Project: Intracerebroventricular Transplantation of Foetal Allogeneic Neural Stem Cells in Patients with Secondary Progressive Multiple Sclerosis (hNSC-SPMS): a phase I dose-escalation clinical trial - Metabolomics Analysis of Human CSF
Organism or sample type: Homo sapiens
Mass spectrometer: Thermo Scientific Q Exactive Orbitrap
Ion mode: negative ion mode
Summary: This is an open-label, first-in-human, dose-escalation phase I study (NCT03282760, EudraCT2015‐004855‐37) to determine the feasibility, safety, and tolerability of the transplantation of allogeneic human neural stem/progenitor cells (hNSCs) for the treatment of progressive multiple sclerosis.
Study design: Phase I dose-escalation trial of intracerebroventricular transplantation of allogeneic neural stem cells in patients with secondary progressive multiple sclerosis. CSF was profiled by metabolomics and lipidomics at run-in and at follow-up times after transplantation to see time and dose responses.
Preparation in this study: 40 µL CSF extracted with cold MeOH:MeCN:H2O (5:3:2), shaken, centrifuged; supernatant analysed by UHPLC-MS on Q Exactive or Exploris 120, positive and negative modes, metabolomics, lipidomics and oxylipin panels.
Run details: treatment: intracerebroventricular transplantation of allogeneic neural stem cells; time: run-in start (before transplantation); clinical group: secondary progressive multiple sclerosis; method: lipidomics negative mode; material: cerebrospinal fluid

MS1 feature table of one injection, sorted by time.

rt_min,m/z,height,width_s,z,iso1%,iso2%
4.73,291.0080,1.8e4,3,-,-,-
4.73,137.0266,1.8e4,43,-,-,-
4.73,168.0020,9.5e3,2,-,-,-
4.73,358.9955,9.5e3,3,-,-,-
4.73,253.1560,6.6e3,4,-,-,-
4.74,667.1425,9.9e3,2,-,-,-
4.74,284.1703,8.5e3,13,-,-,-
4.74,243.0535,7.6e3,9,-,-,-
4.74,285.9234,6.8e3,2,-,-,-
4.75,156.9801,1.4e4,34,-,-,-
4.75,160.9731,9.3e3,15,-,-,-
4.75,159.9781,9.0e3,9,-,-,-
4.75,211.1702,7.5e3,3,-,-,-
4.75,236.9161,8.1e3,3,-,-,-
4.76,267.1355,1.1e4,13,-,-,-
4.76,244.1556,1.0e4,18,-,-,-
4.76,238.1450,8.0e3,5,-,-,-
4.76,142.0863,8.0e3,6,-,-,-
4.76,245.1509,6.5e3,8,-,-,-
4.76,264.1358,5.9e3,2,-,-,-
4.77,226.1083,1.2e4,17,-,-,-
4.77,226.1197,9.7e3,4,-,-,-
4.77,251.1404,8.5e3,6,-,-,-
4.77,727.1085,6.2e3,2,-,-,-
4.78,247.0179,1.9e4,11,-,-,-
4.78,282.9487,1.2e4,7,-,-,-
4.78,345.0159,1.2e4,8,-,-,-
4.78,272.1508,1.0e4,12,-,-,-
4.78,281.1512,8.8e3,8,-,-,-
4.78,411.0243,7.6e3,8,-,-,-
4.78,187.0871,7.5e3,5,-,-,-
4.78,133.0397,7.4e3,5,-,-,-
4.78,276.8748,7.6e4,9,-,-,-
4.78,328.9848,2.4e4,10,-,-,-
4.78,277.8748,1.6e4,10,-,-,-
4.78,274.8795,1.3e4,9,-,-,-
4.78,314.9692,1.1e4,12,-,-,-
4.78,432.1246,9.3e3,9,-,-,-
4.78,200.1288,9.1e3,10,-,-,-
4.78,265.1561,8.9e3,8,-,-,-
